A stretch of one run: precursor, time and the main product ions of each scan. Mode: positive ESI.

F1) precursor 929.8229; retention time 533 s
strong (>30%): 912.7384 894.7266 632.4963 630.4812 629.4763 602.5220
medium (5-30%): 911.7407 631.4925 614.4849 612.4709 601.5190 576.5079 575.5020 59.0645

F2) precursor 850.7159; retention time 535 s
strong (>30%): 850.7235
medium (5-30%): 833.7026 815.7094 605.4762 577.5165 577.4458 573.4874 563.5020 561.4902 559.4685 535.4714 523.4720
weak (<5%): 656.6298 551.4349

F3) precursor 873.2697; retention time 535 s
strong (>30%): 873.2679
medium (5-30%): 869.7184 856.7097 855.7408 617.5140 589.4820 195.0364 59.0640
weak (<5%): 614.4847 613.4860 591.4950 579.5353 577.5155 576.4761

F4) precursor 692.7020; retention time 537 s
strong (>30%): 692.7013
medium (5-30%): 59.0637
weak (<5%): 675.5240 654.5880 634.6401 633.1865 632.5420 632.4746 632.1810 616.6383 494.4335 470.4186 469.4131 435.3529

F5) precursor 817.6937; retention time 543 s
strong (>30%): 817.6912 589.4836 561.4522 523.4732
medium (5-30%): 277.2168
weak (<5%): 815.0935 617.5137 549.4852 533.4216 521.4553

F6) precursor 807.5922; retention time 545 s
strong (>30%): 807.5977
medium (5-30%): 576.5070 548.4747 547.4721
weak (<5%): 791.6144 790.6537 579.4978 578.5261 575.5037 550.4903 549.4831 534.4246 508.4058 507.4000

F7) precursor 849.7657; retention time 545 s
strong (>30%): 832.7071 831.7371 590.4857 577.5173 576.5005 576.4684 575.4832 552.4662 550.4534
medium (5-30%): 589.4817 564.5059 551.4695 549.4842 538.4919

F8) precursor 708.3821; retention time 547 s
strong (>30%): 603.5343 575.5018 523.4755 521.4548 519.4405 491.4071 463.4488 437.3654 435.3458 411.3473 409.3307
medium (5-30%): 547.4668 463.3811 411.3821

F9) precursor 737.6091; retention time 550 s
strong (>30%): 576.5055 550.4896 548.4745 522.4589 520.4430 519.4400 492.4125 491.4088 464.3810 463.3772 440.3807 439.3781 438.3661 437.3621

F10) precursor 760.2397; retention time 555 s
strong (>30%): 577.5186
medium (5-30%): 743.6173 575.5030 523.4725 521.4578 487.3778 461.3630 184.0736
weak (<5%): 549.4937 495.4402 493.4280 489.3968 463.3768 439.3786

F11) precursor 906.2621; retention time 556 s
strong (>30%): 906.2609
medium (5-30%): 871.7360 633.5035 579.5287 578.5204 429.0895 355.0709 341.0179 281.0515 221.0840
weak (<5%): 889.7448 632.4985 605.4772 577.5181

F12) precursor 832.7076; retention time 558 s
strong (>30%): 832.7167 575.5038 521.4569
medium (5-30%): 815.6761 603.5354 601.5176 578.5222 577.5184 576.5062 573.4872 550.4905 549.4874 523.4726
weak (<5%): 559.4338

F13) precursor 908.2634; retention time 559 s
strong (>30%): 908.2586 617.5128 601.5178 577.5184 575.5012
medium (5-30%): 873.7507 857.7597 599.5009 591.4968 579.5303 551.4993 549.4844 431.0870 429.0888

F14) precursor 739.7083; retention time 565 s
strong (>30%): 578.5190 550.4874 549.4845 522.4566 521.4529 496.4406 494.4257 493.4219 468.4091 467.4070 466.3946 465.3907 440.3797 439.3759

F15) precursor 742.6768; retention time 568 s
strong (>30%): 742.6743
medium (5-30%): 553.5034 537.4861 525.4702 524.4662 509.4575 497.4401 496.4347 495.4360 481.4244 469.4103 468.4073 467.4040 453.3964

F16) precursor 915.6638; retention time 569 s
strong (>30%): 898.7586 618.5173 616.5010 615.4985 604.5374 602.5225
medium (5-30%): 880.7469 642.5159 617.5135 614.4837 603.5334 601.5183 578.5213 195.0355

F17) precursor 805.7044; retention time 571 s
strong (>30%): 805.7023
medium (5-30%): 601.5149 575.5013 573.4849 547.4689 545.4542 519.4370 493.4220 491.4068 59.0643
weak (<5%): 788.6764 603.5272 517.4243 263.2362

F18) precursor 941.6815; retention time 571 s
strong (>30%): 924.7717 642.5156 195.0355
medium (5-30%): 941.6674 906.7637 668.5333 641.5138 628.5377 620.5323 619.5289 605.5143 604.5370 603.5335 578.5194

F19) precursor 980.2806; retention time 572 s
strong (>30%): 980.2784
medium (5-30%): 503.1084 429.0891 355.0697 341.0187 281.0514 221.0842
weak (<5%): 963.2533 415.0368 369.1213 295.1036 266.9997 207.0322 147.0650

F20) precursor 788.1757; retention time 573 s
strong (>30%): 771.6508 605.5493 549.4883 523.4732 521.4565 515.4124 491.4129 489.3948 467.4103
medium (5-30%): 575.5046 571.4731 543.4422 534.5275 493.4297

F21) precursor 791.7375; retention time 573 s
strong (>30%): 602.5216 576.5048 574.4901 548.4741 546.4589 520.4430 519.4395 518.4283 517.4245 496.4434 494.4272 493.4243 492.4124 491.4087

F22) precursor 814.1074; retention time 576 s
strong (>30%): 797.6653 795.6447 577.5162 575.5037 569.4539 549.4889 547.4700 541.4234 495.4429 467.4091
medium (5-30%): 597.4874 517.4236 515.4054 493.4218

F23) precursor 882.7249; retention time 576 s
strong (>30%): 865.6911
medium (5-30%): 871.6796 609.4481 591.5327 585.4544 577.5161 575.5027 565.5182 563.5024
weak (<5%): 847.7734 600.5108 587.4719 583.4318 273.1849

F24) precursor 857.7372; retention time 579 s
strong (>30%): 857.7357
medium (5-30%): 847.6789 840.7001 59.0639
weak (<5%): 601.5181 600.5052 599.4935 575.5118 573.4874 569.4479 567.4342 560.4678 559.4691 534.4637

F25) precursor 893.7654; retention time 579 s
strong (>30%): 893.7718 620.5340 619.5305 594.5180 593.5152 578.5233 577.5204
medium (5-30%): 876.7358 622.4943 596.4770 592.5032 574.4920 573.4888 572.4769

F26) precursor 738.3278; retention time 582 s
strong (>30%): 549.4865 521.4575 493.4278 467.4138 465.3923 439.3768
medium (5-30%): 736.3253 721.6304 577.5166 551.5063 523.4702 495.4435
weak (<5%): 439.4102 339.3039

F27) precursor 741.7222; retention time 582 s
strong (>30%): 552.5074 524.4762 523.4727 496.4452 495.4413 468.4139 467.4102
medium (5-30%): 551.5039 440.3824 439.3792
weak (<5%): 739.3292 580.5371 211.2063 183.1743

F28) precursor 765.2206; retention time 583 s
strong (>30%): 577.5181 576.5078 549.4882 548.4745 523.4758 521.4579 520.4438 495.4447 493.4296 492.4118 491.4070 468.4109 467.4125
medium (5-30%): 519.4398

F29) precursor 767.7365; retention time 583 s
strong (>30%): 578.5197 577.5167 550.4886 549.4852 524.4737 523.4675 522.4577 521.4542 496.4414 495.4377 494.4270 493.4231 468.4108 467.4074

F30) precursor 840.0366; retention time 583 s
strong (>30%): 809.6553 580.5226 579.5291 567.4449 495.4393
medium (5-30%): 823.6761 822.7281 623.5023 594.5269 578.5193 553.5074 552.5071 551.5010 549.5089

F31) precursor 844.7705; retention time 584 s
strong (>30%): 827.7043 599.4966 573.4821 571.4653 549.4791 548.4750 547.4682 545.4521 523.4628 522.4601 521.4554
medium (5-30%): 598.4913 575.5001 546.4594

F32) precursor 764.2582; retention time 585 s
strong (>30%): 579.5371 575.5041 547.4716 537.4870 519.4451 509.4557 495.4411 491.4109 481.4227 467.4100 465.3938
medium (5-30%): 577.5167 523.4735 493.4261

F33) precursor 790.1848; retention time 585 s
strong (>30%): 771.6450 575.5028 573.4886 551.5029 547.4727 545.4599 534.5244 523.4736 519.4426 517.4276 495.4395 493.4241 491.4078
medium (5-30%): 601.5207

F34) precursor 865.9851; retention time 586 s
strong (>30%): 848.7372 606.5447 605.5478 592.5024 578.5220 577.5147 576.5049 552.5054 551.5063 550.4914
medium (5-30%): 851.7286 604.5401 575.4985 549.4955

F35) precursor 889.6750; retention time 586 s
strong (>30%): 889.6800
medium (5-30%): 873.6938 602.5231
weak (<5%): 872.7417 633.5476 630.5540 604.5391 603.5359 601.5196 590.4868 578.5248 577.5182 576.5064 575.5059

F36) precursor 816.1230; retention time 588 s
strong (>30%): 799.6784 599.5028 577.5180 571.4736 549.4871 545.4564 543.4398 521.4575 519.4410 517.4252 495.4400
medium (5-30%): 575.5020 573.4890 523.4728

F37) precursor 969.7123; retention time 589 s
strong (>30%): 969.7000 195.0363
medium (5-30%): 952.8047 952.7496 650.5197 648.5060 647.5024 624.5085 623.5047 619.5282 605.5480 603.5385 573.4852 116.9689

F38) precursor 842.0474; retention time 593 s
strong (>30%): 589.5182 575.5031 563.5051 561.4855 547.4713 535.4716 533.4581 521.4563 509.4565 507.4394
medium (5-30%): 603.5332 549.4899 523.4689 519.4380

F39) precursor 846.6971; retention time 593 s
strong (>30%): 829.7184 601.5098 600.5063 575.4937 574.4904 573.4811 572.4753 551.4937 550.4901 549.4786 548.4741 547.4665 546.4599
medium (5-30%): 603.5248

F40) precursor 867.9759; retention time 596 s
strong (>30%): 523.4710
medium (5-30%): 865.7239 851.7065 850.7639 623.5012 608.5618 595.4692 594.5161 580.5284 579.5256 578.5229 552.5069 551.5058 549.4897

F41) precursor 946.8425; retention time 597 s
strong (>30%): 929.7607 651.5333 649.5192 647.5026 625.5193 599.5035
medium (5-30%): 647.5605 645.5448 627.5363 623.5043 619.5314 601.5169 597.4882 195.0358

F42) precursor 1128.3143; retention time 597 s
strong (>30%): 1128.3169
medium (5-30%): 649.5176 599.5025 429.0885 355.0680 281.0534
weak (<5%): 651.5453 647.5651 647.5057 625.5175 577.1263 503.1059 341.0167 221.0845

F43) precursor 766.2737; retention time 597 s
strong (>30%): 577.5175 549.4868 523.4691 521.4560 495.4389 493.4263 467.4101
medium (5-30%): 749.6652 523.4950 465.3926
weak (<5%): 551.4963 493.3913 163.1525 121.1035

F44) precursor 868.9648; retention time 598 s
strong (>30%): 595.4705 523.4705
medium (5-30%): 851.7111 623.5005 549.4863 547.4711 311.2360
weak (<5%): 597.4834 573.4860 571.4684 521.4533 313.2720 293.2253 285.2411

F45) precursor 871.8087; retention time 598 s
strong (>30%): 854.7299 600.5056 599.5035 598.4905 597.4874 576.5056 575.5023 574.4898 573.4870 572.4756 550.4909 549.4875
medium (5-30%): 626.5222 571.4718

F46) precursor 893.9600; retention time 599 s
strong (>30%): 876.7683 876.7119 620.5296 549.4868
medium (5-30%): 877.7175 623.5026 621.4924 606.5418 604.5311 594.5178 578.5177 577.5166 576.5020 575.5021

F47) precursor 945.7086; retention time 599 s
strong (>30%): 647.5009 624.5050 623.5011 600.5043 599.5028 575.5004 195.0358
medium (5-30%): 928.7405 672.5082 671.4990 621.4774 601.5142 573.4886 313.2734

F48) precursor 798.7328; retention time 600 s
strong (>30%): 798.7351 524.4673
medium (5-30%): 578.5207 553.5000 552.5013 551.4951 550.4898 525.4712 523.4656 522.4592 521.4544 497.4453 496.4427 495.4385

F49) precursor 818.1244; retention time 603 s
strong (>30%): 601.5198 577.5206 575.5045 573.4897 547.4702 545.4585 523.4677 521.4575 519.4387
medium (5-30%): 801.6859 603.5253 562.5590 551.5013 549.4865

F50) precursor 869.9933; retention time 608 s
strong (>30%): 589.5191 575.5032 563.5034 561.4885 549.4894 547.4745 537.4910 535.4728
medium (5-30%): 603.5330 599.5078 577.5125 523.4747 265.2534 237.2231

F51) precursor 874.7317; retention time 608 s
strong (>30%): 857.7509 603.5259 602.5232 601.5104 600.5074 599.5044 579.5259 578.5233 577.5099 576.5062 575.4979 574.4921
medium (5-30%): 839.7412 573.4885

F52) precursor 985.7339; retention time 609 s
strong (>30%): 985.7428 903.7386 195.0370
medium (5-30%): 953.8496 953.8134 689.5690 605.5473 601.5078 130.1600 116.9698
weak (<5%): 687.5487 638.5237 604.5338 603.5222

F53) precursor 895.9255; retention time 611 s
strong (>30%): 881.7563 599.5034 551.4997
medium (5-30%): 879.7446 863.7382 625.5171 624.5150 623.5008 603.5344 577.5192 575.4982 549.4824 543.4664 525.4681

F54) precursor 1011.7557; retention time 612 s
strong (>30%): 1011.7525 195.0364
medium (5-30%): 954.7725 954.7448 853.7335
weak (<5%): 929.7408 130.1601 116.9678

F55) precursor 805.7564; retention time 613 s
strong (>30%): 577.5193 549.4882 523.4727
medium (5-30%): 551.5036
weak (<5%): 605.5485 521.4555 211.2064

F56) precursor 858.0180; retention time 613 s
strong (>30%): 603.5306 577.5141 575.5001 549.4833
medium (5-30%): 848.7604 551.5005 547.4682 339.2906 313.2732 265.2518 247.2415 239.2365 237.2214 211.2063

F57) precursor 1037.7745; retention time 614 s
strong (>30%): 1037.7656 195.0366
medium (5-30%): 879.7405 625.5195 116.9712
weak (<5%): 653.5536 651.5411 601.4906 239.2355 134.9773

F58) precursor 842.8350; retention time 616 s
strong (>30%): 842.8292 827.7111
medium (5-30%): 586.5929 264.2693
weak (<5%): 825.7216 599.5072 597.5125 588.6171 571.4628 560.5753 553.5222 545.4558 495.4755 236.2379

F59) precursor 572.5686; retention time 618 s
strong (>30%): 572.5765 250.2531

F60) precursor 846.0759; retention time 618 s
strong (>30%): 577.5221 575.5059 573.4893 549.4842 547.4667
medium (5-30%): 829.7184 603.5523 602.5504 601.5298 601.5086 577.5448 563.5015 551.4957 547.5154

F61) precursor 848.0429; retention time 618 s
strong (>30%): 577.5188 575.5029 551.5031 549.4872
medium (5-30%): 603.5342 547.4721
weak (<5%): 831.7426

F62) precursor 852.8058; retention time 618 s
strong (>30%): 579.5187 578.5123 577.5093 553.5031 552.4976 551.4937
medium (5-30%): 581.5330 580.5270 576.5051 575.5037 555.5143 554.5114 550.4881 549.4845

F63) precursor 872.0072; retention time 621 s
strong (>30%): 855.7393 615.4980 601.5219 599.5035 589.5174 577.5204 575.5046 573.4866
medium (5-30%): 854.7385 603.5330 589.4818 574.4752 551.4956 550.4904

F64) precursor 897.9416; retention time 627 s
strong (>30%): 615.6252 615.5339 603.5335 601.5168 591.5317 589.5171 575.5018 264.2687
medium (5-30%): 617.5512 614.6219 613.6102 587.5014 265.2639 262.2532

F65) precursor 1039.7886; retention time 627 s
strong (>30%): 1039.7872 653.5480 629.5469 627.5328 603.5325 577.5163 195.0358
medium (5-30%): 891.7729 881.7529 625.5183 601.5163 599.4961 339.2922 265.2527

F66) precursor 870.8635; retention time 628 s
strong (>30%): 870.8604
medium (5-30%): 614.6264 523.5086 264.2690
weak (<5%): 868.0627 853.7588 625.5203 613.5169 599.5013 588.6077 586.5953 575.5088 573.4890 313.2584

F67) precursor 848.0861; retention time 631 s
strong (>30%): 603.5286 577.5194 575.5073 551.5081 549.4931
medium (5-30%): 576.5044 574.4967 549.4563 548.5193 547.5187 547.4699 263.2331
weak (<5%): 602.5303 550.4951

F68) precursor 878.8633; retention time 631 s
strong (>30%): 605.5391 604.5364 603.5335 579.5231 578.5204 577.5160
medium (5-30%): 876.0225 861.7802 607.5538 606.5532 581.5391 580.5360 576.5065
weak (<5%): 265.2529

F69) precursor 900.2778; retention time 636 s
strong (>30%): 603.5333 601.5185
medium (5-30%): 883.7743 627.5339 599.5033 579.5334
weak (<5%): 865.7613 605.5500 577.5154 339.2897

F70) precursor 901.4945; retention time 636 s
strong (>30%): 604.5369 603.5345 602.5217 601.5184
medium (5-30%): 884.7758 628.5374 605.5490 600.5071 599.5020 580.5381 579.5349
weak (<5%): 627.5338 606.5523 578.5218

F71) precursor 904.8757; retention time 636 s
strong (>30%): 887.7953 607.5543 606.5524 605.5395 604.5358 603.5275 602.5214
medium (5-30%): 901.9542 869.7854 631.5580 630.5530 601.5185
weak (<5%): 577.5113 265.2529

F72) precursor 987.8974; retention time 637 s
strong (>30%): 631.5629 629.5476 627.5309 605.5475 603.5310 601.5177
medium (5-30%): 911.7980 893.7914 655.5645 633.5775 599.5043 577.5167 265.2531 102.0929

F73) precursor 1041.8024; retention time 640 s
strong (>30%): 1041.7975 195.0361
medium (5-30%): 883.7775 116.9693
weak (<5%): 959.8004 848.1542

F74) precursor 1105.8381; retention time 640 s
strong (>30%): 1105.8373 195.0361
medium (5-30%): 1102.3982 911.8065 825.7628 823.7281 116.9685
weak (<5%): 911.7829 910.7932 601.5241 601.4973

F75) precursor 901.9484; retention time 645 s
strong (>30%): 604.5370 603.5338 602.5220 601.5179
medium (5-30%): 884.7782 600.5057
weak (<5%): 866.7720 841.7028 628.5377 606.5504 605.5502 599.5036 578.5233 263.2366

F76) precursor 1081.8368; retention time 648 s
strong (>30%): 1081.8331 195.0365
medium (5-30%): 116.9690

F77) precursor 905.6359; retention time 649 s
strong (>30%): 606.5506 605.5466 604.5356 603.5314
medium (5-30%): 902.9610 888.8078 632.5681 631.5642 608.5646 607.5679 578.5212 577.5178 576.5057 265.2527

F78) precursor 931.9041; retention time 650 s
strong (>30%): 914.8241 634.5839 633.5831 632.5677 631.5648 630.5535 629.5500 604.5365 603.5338 602.5220 601.5184
medium (5-30%): 608.5690 606.5530 605.5504

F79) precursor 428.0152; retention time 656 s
strong (>30%): 165.0905
medium (5-30%): 400.3636 400.3263 346.2803 217.1189 205.1234 204.1287 203.1057 191.1096 179.1079 166.0937 164.0827 136.0869 83.0849

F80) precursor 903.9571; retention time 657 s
strong (>30%): 604.5374 603.5341
medium (5-30%): 886.7924 606.5515 605.5486 602.5210 601.5164
weak (<5%): 630.5520

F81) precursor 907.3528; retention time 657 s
strong (>30%): 608.5679 607.5638 606.5533 605.5490
medium (5-30%): 634.5857 633.5813 578.5224 577.5189
weak (<5%): 579.5339 549.4871 267.2686 265.2528

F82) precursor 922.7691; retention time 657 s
strong (>30%): 922.7745
medium (5-30%): 871.7368 747.6108 635.5875 634.5828 621.5713 620.5677 615.4977 608.5682 607.5627 606.5527 605.5509 589.4817 577.5182

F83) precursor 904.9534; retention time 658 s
strong (>30%): 605.5486 603.5342
medium (5-30%): 887.8037 631.5658 607.5634 604.5392 577.5188
weak (<5%): 901.9575 606.5551 602.5225 265.2539

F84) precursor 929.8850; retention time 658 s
strong (>30%): 912.8102 632.5679 631.5638 630.5526 629.5483 605.5473 604.5398 603.5325 602.5219
medium (5-30%): 628.5391 607.5623 606.5507 601.5207 577.5229

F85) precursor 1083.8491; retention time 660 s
strong (>30%): 1083.8451 195.0363
medium (5-30%): 1067.0084 116.9692
weak (<5%): 925.8226 827.6995 826.6982 784.7580 655.6208

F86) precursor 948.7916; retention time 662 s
strong (>30%): 649.6022 648.5987 647.5894 646.5833 633.5722 621.5715 620.5677
medium (5-30%): 675.6164 635.5849 632.5679 619.5610 607.5544 606.5514 605.5421

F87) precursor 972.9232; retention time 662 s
strong (>30%): 673.6117 603.5338
medium (5-30%): 963.8304 955.8661 685.6122 675.6259 659.5963 645.5806 631.5640 617.5484 589.5170
weak (<5%): 687.6248 671.5945 591.5331

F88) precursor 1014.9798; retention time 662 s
strong (>30%): 1014.9749 758.7369
medium (5-30%): 786.7679 776.7454 760.7528 732.7203
weak (<5%): 804.7751 778.7634 750.7299 730.7082 540.5337 522.5221 520.5082 504.5142

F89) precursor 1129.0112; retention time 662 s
strong (>30%): 1129.0070 855.7418 829.7266 601.5183 577.5175 575.5023
medium (5-30%): 1111.9824 883.7745 857.7577 603.5328 599.5020 573.4866 549.4870 547.4710

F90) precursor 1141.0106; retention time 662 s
strong (>30%): 1141.0067
medium (5-30%): 881.7552 867.7419 855.7420 841.7242 603.5352 601.5178 599.5016 577.5155 575.5017 573.4838 549.4888
weak (<5%): 858.7692 829.7228

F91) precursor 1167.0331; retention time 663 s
strong (>30%): 1167.0234
medium (5-30%): 895.7706 893.7562 881.7536 869.7566 867.7373
weak (<5%): 1150.0107 613.5186 603.5267 601.5135 599.4999 589.5182 587.5019 577.5189

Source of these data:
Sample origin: Homo sapiens
Method: QTOF positive mode
Material: white subcutaneous adipose tissue
Data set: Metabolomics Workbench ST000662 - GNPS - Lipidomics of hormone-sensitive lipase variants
